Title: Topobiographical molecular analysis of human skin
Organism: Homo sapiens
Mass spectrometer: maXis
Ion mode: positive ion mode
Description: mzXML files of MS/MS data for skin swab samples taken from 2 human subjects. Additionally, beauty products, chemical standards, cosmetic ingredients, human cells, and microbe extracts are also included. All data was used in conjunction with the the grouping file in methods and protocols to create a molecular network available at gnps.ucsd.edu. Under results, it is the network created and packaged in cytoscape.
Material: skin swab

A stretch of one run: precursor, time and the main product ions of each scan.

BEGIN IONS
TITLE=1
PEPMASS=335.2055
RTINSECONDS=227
333.169 100
319.226 54
319.063 56
281.200 62
273.103 56
272.165 54
257.202 62
254.184 67
236.167 59
228.139 72
213.079 54
211.128 54
207.139 62
203.138 67
203.099 80
192.151 62
189.126 62
161.026 80
156.099 54
155.109 54
150.065 80
149.058 92
144.094 54
135.070 54
129.051 51
120.094 54
113.060 62
107.049 64
END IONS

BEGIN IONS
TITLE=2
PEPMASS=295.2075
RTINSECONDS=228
293.172 16
277.177 13
259.165 15
257.243 8
253.091 8
241.091 8
233.161 9
209.117 100
201.163 9
197.080 9
195.106 9
193.159 10
189.065 9
183.082 9
181.119 8
178.102 8
163.077 7
155.110 12
152.056 8
133.100 12
132.059 8
129.072 8
127.112 12
121.111 9
119.081 7
117.071 10
103.053 9
91.055 9
END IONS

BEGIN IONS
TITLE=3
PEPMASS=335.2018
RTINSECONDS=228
333.164 69
327.888 60
318.225 66
316.663 60
314.205 63
297.206 60
280.191 60
277.142 66
277.074 63
275.168 60
259.141 63
235.136 100
211.165 63
207.059 60
201.100 63
197.074 71
188.052 77
187.042 69
185.899 60
184.114 57
183.144 57
181.065 57
168.050 57
163.112 71
155.104 57
151.101 86
150.066 63
149.058 63
END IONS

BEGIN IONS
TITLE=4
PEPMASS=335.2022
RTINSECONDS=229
333.216 44
333.192 20
333.164 100
331.213 19
295.064 23
269.054 22
247.189 22
247.164 20
236.176 21
209.122 21
194.121 20
191.113 23
189.164 18
188.072 18
183.101 23
181.105 18
175.073 19
161.102 22
153.066 21
150.062 82
149.063 20
147.108 21
131.056 20
120.889 21
117.071 24
109.064 23
106.036 32
105.069 20
END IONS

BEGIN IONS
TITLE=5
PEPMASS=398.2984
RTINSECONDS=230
396.208 14
395.236 20
395.200 14
381.243 16
381.215 12
365.186 16
360.110 11
343.262 24
290.177 11
288.040 11
273.193 11
259.087 11
235.156 15
233.191 11
233.121 11
233.078 14
229.875 11
223.088 20
214.117 14
208.122 12
205.164 11
195.104 11
193.117 11
191.128 40
147.101 100
117.091 10
103.076 74
95.052 10
END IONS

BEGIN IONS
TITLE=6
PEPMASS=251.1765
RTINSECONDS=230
249.149 100
235.044 36
233.139 43
233.096 54
209.113 36
193.053 37
191.098 61
188.992 39
185.060 54
179.002 36
175.011 34
174.136 45
167.069 41
161.052 37
150.138 37
149.092 37
139.074 34
125.107 37
119.084 36
115.052 39
107.088 37
END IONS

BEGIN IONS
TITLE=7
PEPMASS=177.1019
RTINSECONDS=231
175.146 14
170.046 20
165.044 7
160.079 7
148.038 8
147.032 23
145.027 9
135.049 11
135.033 8
133.100 16
129.024 16
127.009 11
124.047 15
123.045 24
117.001 14
115.007 8
106.039 14
105.067 7
105.034 100
END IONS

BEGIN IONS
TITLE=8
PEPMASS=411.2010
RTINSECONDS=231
311.118 7
224.084 2
223.080 15
218.087 15
217.084 100
179.002 4
160.989 2
105.032 3
END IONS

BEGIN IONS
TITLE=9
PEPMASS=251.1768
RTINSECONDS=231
249.144 100
241.078 29
235.090 41
234.164 39
233.151 42
233.082 28
229.023 32
222.107 68
209.122 43
189.164 30
185.062 35
160.991 28
145.015 33
139.107 30
135.126 28
126.103 28
125.099 35
124.062 29
109.103 32
108.991 35
105.032 28
END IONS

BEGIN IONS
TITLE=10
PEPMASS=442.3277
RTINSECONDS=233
425.274 35
407.242 32
392.189 26
389.249 31
387.106 22
385.711 25
385.242 32
344.029 24
325.183 23
321.152 26
293.210 25
275.142 25
273.160 23
261.116 38
251.158 22
225.105 22
219.130 23
217.139 24
215.198 25
185.049 22
161.117 35
159.119 22
147.100 72
141.994 22
124.990 22
119.087 23
103.074 100
99.043 23
END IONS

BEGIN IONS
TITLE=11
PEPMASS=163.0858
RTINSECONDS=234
161.132 3
142.089 3
139.976 3
135.045 3
132.044 3
128.058 3
117.072 3
117.007 3
115.052 3
106.037 20
105.034 100
104.855 3
END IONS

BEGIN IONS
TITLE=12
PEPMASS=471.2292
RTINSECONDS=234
469.180 9
468.270 7
435.258 7
335.125 7
311.164 8
310.154 26
309.147 100
301.158 8
265.180 6
262.115 10
261.111 19
255.123 7
253.084 8
252.081 6
235.135 7
234.075 8
233.079 23
187.077 10
173.131 6
153.068 7
153.021 7
137.058 6
122.033 7
117.069 15
107.047 6
102.048 7
91.056 14
90.063 6
END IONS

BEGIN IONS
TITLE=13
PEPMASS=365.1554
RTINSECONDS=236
363.215 41
363.171 100
295.174 29
264.178 25
259.128 26
253.082 28
251.131 27
243.098 66
229.197 28
223.095 26
215.081 28
212.071 26
197.049 27
193.042 26
183.979 33
181.049 35
175.118 26
174.117 28
167.077 27
164.081 31
163.112 25
161.024 27
159.113 28
157.049 25
130.070 26
121.094 25
95.086 26
91.058 25
END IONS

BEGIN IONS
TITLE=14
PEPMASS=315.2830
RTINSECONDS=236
313.153 3
307.125 3
274.067 3
265.142 3
262.152 3
253.183 3
241.189 3
229.056 4
221.988 3
221.115 3
219.107 3
213.204 18
212.201 100
212.126 3
197.046 3
195.031 3
176.894 4
169.070 3
155.142 3
155.109 3
150.064 8
149.097 3
149.060 41
149.022 4
139.112 4
106.036 7
105.034 17
95.085 3
END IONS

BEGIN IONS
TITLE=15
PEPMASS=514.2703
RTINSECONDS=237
499.220 18
498.214 35
497.213 100
453.197 7
436.188 6
435.184 8
392.151 10
391.151 11
324.171 7
323.165 27
305.153 7
303.162 7
281.111 49
263.101 8
261.132 28
249.153 6
220.081 9
219.076 55
217.108 32
193.125 6
175.048 10
159.112 7
155.068 21
147.053 10
137.060 6
127.073 9
125.100 10
107.069 9
END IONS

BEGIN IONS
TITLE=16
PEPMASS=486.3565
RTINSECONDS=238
475.702 20
475.134 21
456.884 20
451.266 28
433.290 32
411.289 27
400.135 22
368.166 24
367.689 23
341.082 20
313.145 22
279.127 22
261.113 50
259.102 34
233.112 23
221.117 24
218.160 20
209.113 24
183.217 22
179.114 19
177.113 21
175.131 19
147.100 100
121.099 21
116.045 23
109.062 24
105.036 22
103.077 59
END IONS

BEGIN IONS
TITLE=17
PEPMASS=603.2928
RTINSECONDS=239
447.166 4
438.259 4
426.221 4
425.130 4
385.180 4
367.213 7
367.139 6
367.091 6
366.138 29
365.192 4
365.136 100
349.713 4
333.979 3
324.079 3
301.110 4
292.090 3
289.147 4
264.107 3
262.109 7
261.111 25
221.127 3
217.086 3
209.047 3
175.008 3
165.094 3
163.079 4
121.070 3
118.042 3
END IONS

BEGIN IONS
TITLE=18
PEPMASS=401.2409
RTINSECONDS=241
399.313 58
385.248 56
383.204 44
364.179 38
347.222 47
345.243 55
337.678 38
295.088 39
274.100 41
227.128 82
209.149 41
204.120 39
195.095 35
195.034 38
191.145 36
189.112 58
183.082 38
175.100 100
167.103 35
165.022 38
159.119 35
158.095 49
157.089 86
155.109 35
149.002 36
143.106 42
121.066 36
111.085 38
END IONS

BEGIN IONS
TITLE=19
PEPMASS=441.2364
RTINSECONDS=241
439.213 100
403.276 50
393.174 46
378.087 48
355.234 46
305.097 72
277.180 46
259.154 56
259.085 54
239.131 46
237.112 54
236.082 46
235.105 48
231.128 46
231.065 52
223.095 54
221.157 50
217.156 46
181.046 50
169.054 54
149.060 50
147.120 48
142.125 54
128.035 54
127.119 52
114.105 48
111.081 46
110.891 46
END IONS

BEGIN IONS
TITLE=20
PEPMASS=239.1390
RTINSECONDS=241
237.076 4
216.079 2
181.062 2
166.995 2
165.089 3
164.079 14
163.075 100
158.110 2
149.099 3
106.036 5
105.034 39
99.041 2
END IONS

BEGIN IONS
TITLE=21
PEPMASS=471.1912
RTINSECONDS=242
469.248 25
455.336 23
452.268 22
436.217 26
405.258 22
389.170 23
376.085 51
311.213 21
267.167 21
263.112 21
261.112 100
256.144 22
252.087 21
245.146 20
241.177 21
227.134 21
211.073 21
203.005 20
197.997 21
187.056 20
182.112 23
162.085 20
160.991 24
159.978 27
154.869 25
125.096 42
125.025 22
110.030 24
END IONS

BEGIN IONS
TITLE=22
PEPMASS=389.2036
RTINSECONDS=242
371.206 51
369.241 43
368.105 51
353.224 49
351.211 67
345.161 61
337.105 92
315.224 49
305.181 61
296.189 51
261.134 53
258.108 61
251.159 43
238.090 43
237.082 49
236.080 43
223.133 43
217.110 55
207.102 49
198.148 41
191.163 53
187.069 41
181.102 41
176.038 47
173.080 45
155.070 100
105.071 55
99.045 45
END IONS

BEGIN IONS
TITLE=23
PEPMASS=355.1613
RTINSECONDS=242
339.116 2
291.070 3
273.064 11
261.129 4
237.084 5
236.080 100
229.074 2
228.094 2
214.082 9
211.064 2
204.092 2
167.001 3
163.027 4
156.073 3
155.070 17
145.016 3
128.035 2
123.011 3
104.030 2
END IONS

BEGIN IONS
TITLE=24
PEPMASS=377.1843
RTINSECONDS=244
375.175 3
313.097 3
295.086 13
277.073 3
261.129 2
260.098 4
259.104 9
258.101 100
197.082 10
197.010 6
191.055 3
179.000 5
160.991 6
105.032 2
END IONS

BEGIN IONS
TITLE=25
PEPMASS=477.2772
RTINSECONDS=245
477.283 4
459.260 3
446.296 3
445.292 4
399.233 4
356.175 4
347.674 3
261.109 9
249.078 3
241.130 5
240.130 11
239.127 93
227.167 3
227.125 4
189.125 3
165.079 5
164.080 16
163.075 100
163.036 3
151.072 3
149.097 3
131.086 3
124.048 3
119.051 3
117.091 12
116.998 3
106.034 4
105.033 39
END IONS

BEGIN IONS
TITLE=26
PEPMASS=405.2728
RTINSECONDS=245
388.239 30
387.238 100
371.206 7
370.235 8
369.227 26
313.198 7
303.169 6
291.194 5
277.217 6
277.097 6
265.051 5
246.142 13
245.138 82
228.128 11
227.128 31
218.147 10
217.143 62
213.135 7
192.057 6
189.113 12
171.101 21
126.104 5
125.097 17
108.053 5
107.088 6
98.107 5
97.104 13
91.054 5
END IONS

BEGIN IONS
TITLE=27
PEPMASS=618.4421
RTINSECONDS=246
599.138 45
588.825 46
571.194 50
567.313 45
553.335 43
478.556 50
477.221 43
472.689 64
430.266 45
423.246 79
413.287 48
399.197 43
382.181 48
312.188 48
303.869 48
294.167 43
261.122 75
171.126 48
167.075 46
166.097 41
164.104 52
161.062 41
158.055 41
147.101 100
109.062 41
107.082 41
105.071 68
99.046 61
END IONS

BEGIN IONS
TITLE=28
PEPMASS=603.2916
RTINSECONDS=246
514.275 6
513.351 4
495.298 4
368.136 4
367.278 4
367.139 8
366.135 23
365.134 100
363.163 5
351.183 6
321.197 4
312.684 4
299.139 4
281.160 4
261.109 26
260.840 4
231.055 4
223.071 4
210.014 4
185.135 4
182.067 4
176.117 4
175.082 4
155.104 4
132.165 4
131.086 4
121.070 4
105.075 4
END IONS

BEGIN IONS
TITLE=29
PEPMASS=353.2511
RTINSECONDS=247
351.210 63
333.206 18
322.117 32
321.204 12
302.104 11
300.107 11
293.170 11
291.073 16
290.116 11
289.112 100
281.144 11
273.060 15
267.114 11
262.851 11
257.116 11
249.075 12
245.152 11
236.083 20
216.062 13
214.085 11
195.139 11
194.110 11
181.057 11
179.154 11
173.086 11
149.133 12
145.015 11
135.086 14
END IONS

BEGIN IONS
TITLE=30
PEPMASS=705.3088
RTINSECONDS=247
663.397 16
604.093 16
526.663 16
509.982 17
419.239 16
375.210 46
375.180 18
365.134 74
357.214 22
353.217 22
351.216 19
344.209 16
291.074 53
273.065 100
255.056 33
252.082 36
251.079 72
235.090 20
219.099 15
205.083 16
185.136 15
164.086 16
163.029 33
150.087 16
146.017 25
145.017 33
131.090 27
105.031 16
END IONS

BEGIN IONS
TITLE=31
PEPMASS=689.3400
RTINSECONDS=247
687.337 76
687.025 58
669.322 60
651.310 82
621.358 66
546.816 60
507.466 58
500.311 64
496.764 60
478.225 60
449.258 64
434.213 100
433.205 96
401.736 58
372.824 60
367.156 72
351.198 62
343.146 70
324.163 66
323.169 78
313.152 58
306.199 60
279.173 58
277.157 90
259.817 60
218.114 60
155.069 80
131.086 58
END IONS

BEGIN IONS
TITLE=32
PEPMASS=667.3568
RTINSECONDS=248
651.317 8
650.313 29
649.305 67
605.281 15
561.252 15
520.843 7
469.052 7
434.207 17
433.208 100
390.204 7
389.182 14
353.225 9
345.154 11
337.107 15
327.140 9
323.172 20
261.133 12
217.107 49
174.090 11
173.080 41
170.087 8
156.076 17
155.070 54
127.075 13
113.057 8
112.049 8
111.043 20
91.053 7
END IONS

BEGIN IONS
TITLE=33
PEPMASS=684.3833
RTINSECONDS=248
667.321 33
650.307 25
649.632 13
649.306 54
540.258 16
539.270 38
451.207 34
444.496 15
434.210 35
433.205 63
389.183 30
354.229 21
353.230 100
345.153 27
323.169 25
263.074 17
261.135 34
255.136 17
229.035 14
217.105 42
173.124 20
173.081 79
156.071 31
155.069 95
121.068 14
111.045 36
95.052 14
91.055 20
END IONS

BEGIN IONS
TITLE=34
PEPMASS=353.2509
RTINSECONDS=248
351.214 100
334.203 30
333.213 30
318.225 31
315.189 33
289.114 31
284.021 28
278.111 30
271.185 32
269.149 30
267.098 27
258.089 27
241.122 31
235.099 28
212.071 28
211.134 27
203.062 31
189.104 28
183.104 30
183.066 28
180.121 28
173.085 28
163.074 31
161.137 38
147.084 33
127.105 33
117.065 30
103.067 28
END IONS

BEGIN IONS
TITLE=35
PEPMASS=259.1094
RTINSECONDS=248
257.256 100
253.063 57
252.122 48
243.157 55
243.080 45
239.141 55
213.077 57
208.094 83
207.136 45
203.187 50
201.157 48
181.116 45
181.051 69
177.087 60
174.149 50
167.147 86
164.081 88
163.077 57
143.096 60
141.089 50
118.100 55
105.035 62
END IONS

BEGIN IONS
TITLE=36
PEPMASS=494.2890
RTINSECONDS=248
491.287 9
491.257 19
479.240 8
478.236 45
477.233 100
441.859 8
403.216 8
389.174 12
369.209 8
328.133 8
283.153 10
261.110 15
259.094 30
225.137 8
189.060 8
181.121 8
173.081 8
167.113 8
155.070 32
144.087 8
139.109 8
138.061 8
133.106 8
127.077 9
116.061 8
113.060 8
111.044 13
109.066 9
END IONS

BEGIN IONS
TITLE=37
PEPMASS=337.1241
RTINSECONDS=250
335.219 100
335.183 56
335.107 28
331.129 27
321.147 23
317.216 29
317.123 27
313.152 26
293.185 27
289.141 27
283.191 24
281.139 28
279.140 23
265.177 23
261.184 26
255.063 27
238.231 23
223.151 24
205.160 26
194.165 24
183.176 33
177.097 27
159.114 24
151.074 23
148.050 24
147.091 26
144.087 28
139.119 30
END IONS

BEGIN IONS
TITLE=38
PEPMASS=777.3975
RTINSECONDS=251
689.314 58
657.195 51
598.846 60
584.102 53
543.246 91
537.026 58
532.662 68
530.640 51
486.505 49
475.273 60
465.184 53
428.046 57
407.913 51
396.227 51
391.181 81
386.132 57
329.204 68
291.173 57
281.170 49
275.171 64
227.128 51
205.113 49
191.067 49
135.082 53
119.088 100
109.031 49
103.055 75
93.071 53
END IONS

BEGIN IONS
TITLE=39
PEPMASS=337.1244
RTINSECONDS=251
335.218 100
335.186 15
319.230 15
319.187 24
318.221 19
299.167 16
297.169 15
276.162 17
275.247 13
267.989 14
251.005 13
249.225 16
248.003 16
240.125 15
239.131 13
227.131 17
207.168 14
189.126 14
181.116 13
173.124 15
153.029 15
152.076 13
149.097 19
139.069 14
133.097 19
131.015 14
123.078 20
105.065 15
END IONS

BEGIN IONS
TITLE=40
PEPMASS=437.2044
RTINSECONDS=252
435.272 84
434.258 28
419.243 28
389.163 29
378.165 27
377.155 100
365.205 34
347.224 28
343.144 28
342.125 28
323.192 27
322.689 26
295.157 44
277.127 28
239.174 29
235.132 49
232.961 28
227.164 27
226.077 58
225.074 27
217.083 30
181.049 83
179.141 26
152.037 26
139.037 27
131.088 30
131.047 26
117.067 28
END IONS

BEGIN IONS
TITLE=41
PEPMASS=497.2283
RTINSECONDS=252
495.292 25
454.253 11
451.241 17
441.240 11
406.284 11
364.274 11
354.687 13
351.821 11
339.244 11
332.154 11
273.189 11
271.064 11
262.109 13
261.145 14
261.108 100
259.093 38
247.136 11
227.164 12
211.842 11
197.122 11
175.108 11
167.108 11
165.127 11
141.089 11
135.112 11
117.068 16
97.100 10
95.048 18
END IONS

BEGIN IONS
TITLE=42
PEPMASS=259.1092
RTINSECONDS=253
245.109 67
243.207 47
243.130 47
236.100 61
227.881 44
225.113 63
223.095 56
217.101 44
216.103 44
215.919 44
209.156 54
205.160 63
199.096 65
196.149 56
194.088 61
184.101 51
167.144 61
164.084 93
163.072 54
155.060 44
141.093 54
139.074 54
123.083 61
117.092 47
113.056 54
109.099 49
106.037 100
105.067 49
END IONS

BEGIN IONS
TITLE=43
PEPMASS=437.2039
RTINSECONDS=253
435.272 95
435.239 59
435.228 55
417.240 33
405.239 22
398.223 26
388.947 21
379.164 26
378.161 20
377.156 100
377.106 21
343.163 22
318.140 30
317.137 22
295.154 32
261.062 20
246.145 61
245.138 24
235.133 31
229.136 21
228.130 23
181.047 22
179.104 20
175.076 37
174.107 21
109.104 21
105.030 21
95.017 20
END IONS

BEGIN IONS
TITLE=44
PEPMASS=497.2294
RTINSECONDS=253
495.211 15
479.244 8
441.290 11
437.193 16
437.153 14
362.262 8
360.700 11
282.101 9
262.112 21
261.110 98
260.097 45
259.093 100
251.031 8
211.130 8
210.141 8
199.075 8
186.980 9
177.113 8
171.099 8
167.105 8
161.067 7
148.096 9
147.045 7
135.121 8
130.077 10
125.105 10
109.101 7
105.067 7
END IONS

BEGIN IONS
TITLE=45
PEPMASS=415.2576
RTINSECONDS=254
413.248 10
399.232 8
398.225 16
397.222 42
379.212 11
378.234 18
377.223 9
361.161 9
343.220 9
279.240 12
263.121 9
261.106 15
245.140 12
228.129 16
227.128 100
213.105 9
210.023 8
190.117 15
189.111 52
172.105 23
171.102 60
153.085 9
143.115 9
138.990 9
125.097 52
105.034 12
97.101 22
91.055 9
END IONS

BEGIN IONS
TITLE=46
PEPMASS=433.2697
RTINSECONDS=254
417.242 3
416.233 17
415.233 63
398.219 6
397.220 23
274.127 3
247.146 3
246.139 21
245.138 100
241.131 2
239.123 7
229.128 2
228.128 8
227.128 57
218.144 3
217.142 5
199.135 2
193.125 2
191.112 3
189.111 8
171.100 8
155.073 2
135.080 3
134.076 2
125.099 7
107.084 2
97.103 5
END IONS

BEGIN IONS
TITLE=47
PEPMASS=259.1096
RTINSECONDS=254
253.117 66
247.121 66
246.112 66
245.088 84
236.103 75
233.091 75
225.122 66
220.917 69
209.045 69
205.192 69
195.175 59
171.115 66
171.087 81
167.152 78
165.099 66
165.081 59
162.856 94
156.077 72
155.109 59
153.022 84
147.076 66
144.121 66
139.076 81
135.119 72
109.103 62
106.033 59
105.036 100
101.060 59
END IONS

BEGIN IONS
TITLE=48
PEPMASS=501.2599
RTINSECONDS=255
499.206 10
483.304 9
483.260 9
468.208 9
464.331 10
462.259 9
442.757 9
337.101 10
332.263 9
298.098 10
293.168 9
291.149 9
285.158 11
283.151 15
281.143 9
262.115 29
261.108 100
247.080 9
228.094 10
227.158 9
227.124 11
216.928 9
197.935 9
187.113 9
185.106 9
158.090 8
145.067 12
141.088 12
END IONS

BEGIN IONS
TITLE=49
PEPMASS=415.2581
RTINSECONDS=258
398.223 24
397.225 56
381.223 18
325.143 16
319.101 18
313.226 16
310.115 15
303.110 16
259.137 18
245.136 23
236.094 16
235.137 24
227.127 100
225.120 15
224.091 17
209.119 16
195.136 16
191.075 15
189.112 34
181.094 15
171.101 50
169.083 21
143.107 17
135.082 25
130.979 17
125.094 68
109.101 16
105.071 16
END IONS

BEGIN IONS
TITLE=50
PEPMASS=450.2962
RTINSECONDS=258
448.272 11
448.231 10
434.265 7
433.213 20
416.235 28
415.232 100
398.225 12
397.220 53
389.237 8
367.152 8
324.133 8
308.678 7
292.148 9
291.136 9
253.142 8
245.139 43
233.083 8
229.134 8
228.126 17
227.127 75
203.127 7
189.109 7
186.092 8
171.100 11
153.097 7
111.082 8
107.085 12
97.105 8
END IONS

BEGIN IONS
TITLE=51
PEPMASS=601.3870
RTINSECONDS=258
599.328 12
570.206 10
535.285 9
459.787 10
424.302 8
366.138 26
365.136 100
363.208 8
334.190 9
303.145 9
285.175 9
284.171 20
283.169 24
261.112 43
200.098 9
189.084 9
173.096 8
167.108 9
167.075 9
163.076 8
147.045 10
146.097 8
137.058 8
131.084 8
130.073 8
107.050 25
103.040 8
95.084 9
END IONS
